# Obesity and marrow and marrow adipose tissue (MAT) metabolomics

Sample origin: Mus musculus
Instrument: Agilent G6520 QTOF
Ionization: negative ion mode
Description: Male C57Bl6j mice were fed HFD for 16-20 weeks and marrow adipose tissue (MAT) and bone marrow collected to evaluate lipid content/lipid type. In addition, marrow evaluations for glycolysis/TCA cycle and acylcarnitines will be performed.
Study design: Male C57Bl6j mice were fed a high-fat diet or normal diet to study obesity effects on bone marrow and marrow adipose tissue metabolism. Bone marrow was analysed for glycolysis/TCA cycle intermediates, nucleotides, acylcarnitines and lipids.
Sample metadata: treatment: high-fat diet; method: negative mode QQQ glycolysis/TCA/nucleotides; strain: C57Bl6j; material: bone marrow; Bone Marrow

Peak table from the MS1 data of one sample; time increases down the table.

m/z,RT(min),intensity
729.875,12.52,1.4e3
359.877,12.52,1.3e3
598.815,12.52,1.2e3
522.885,12.54,3.2e3
305.941,12.54,2.0e3
347.926,12.54,1.9e3
297.929,12.54,1.6e3
582.842,12.54,1.6e3
315.894,12.56,2.8e3
363.901,12.56,2.3e3
580.848,12.56,1.6e3
339.926,12.56,1.5e3
488.950,12.56,1.4e3
239.968,12.56,1.3e3
299.921,12.57,4.2e3
373.855,12.57,1.7e3
357.882,12.57,1.7e3
375.851,12.57,1.6e3
345.931,12.57,1.5e3
387.932,12.57,1.2e3
405.888,12.57,1.2e3
257.935,12.59,4.9e3
355.889,12.59,1.5e3
317.892,12.61,2.1e3
375.849,12.61,2.0e3
487.285,12.61,1.4e3
437.834,12.62,1.7e3
92.928,12.64,2.6e3
421.862,12.64,1.6e3
116.972,12.66,5.2e3
198.895,12.67,2.0e3
181.007,12.67,1.4e3
188.939,12.69,2.2e3
118.970,12.69,1.8e3
143.000,12.69,1.3e3
262.873,12.71,2.9e3
180.940,12.71,1.4e3
509.073,12.71,1.3e3
507.082,12.72,2.3e3
238.905,12.72,1.5e3
376.812,12.72,1.5e3
256.865,12.72,1.4e3
203.057,12.72,1.4e3
412.033,12.74,4.1e3
376.119,12.74,3.3e3
471.109,12.74,1.3e3
302.888,12.76,2.0e3
94.925,12.76,1.9e3
262.952,12.76,1.3e3
286.914,12.76,1.3e3
270.838,12.77,2.1e3
196.904,12.77,1.8e3
516.712,12.77,1.3e3
290.798,12.79,1.7e3
394.773,12.79,1.7e3
116.072,12.81,3.1e3
218.021,12.81,1.4e3
271.951,12.81,1.3e3
198.017,12.82,4.3e3
272.830,12.82,2.3e3
320.836,12.82,1.6e3
274.825,12.82,1.6e3
154.934,12.82,1.4e3
182.043,12.84,4.9e3
458.748,12.84,1.8e3
255.976,12.84,1.8e3
623.350,12.84,1.5e3
216.864,12.86,1.7e3
278.921,12.87,1.4e3
338.805,12.89,1.7e3
468.707,12.89,1.4e3
244.906,12.89,1.3e3
450.746,12.89,1.2e3
370.751,12.89,1.2e3
474.721,12.92,2.0e3
342.826,12.92,1.9e3
412.740,12.92,1.6e3
426.715,12.92,1.6e3
334.815,12.94,2.1e3
227.201,12.94,1.4e3
264.868,12.94,1.3e3
384.807,12.94,1.3e3
476.722,12.94,1.3e3
336.809,12.96,2.7e3
236.912,12.96,1.6e3
408.746,12.96,1.5e3
458.753,12.96,1.3e3
320.840,12.97,1.8e3
296.866,12.97,1.3e3
362.105,12.99,3.1e3
238.910,12.99,1.5e3
286.918,12.99,1.3e3
288.803,13.01,2.3e3
410.747,13.01,2.3e3
249.975,13.01,2.0e3
392.785,13.01,1.7e3
492.698,13.01,1.3e3
181.006,13.01,1.3e3
214.868,13.02,2.8e3
416.761,13.02,1.8e3
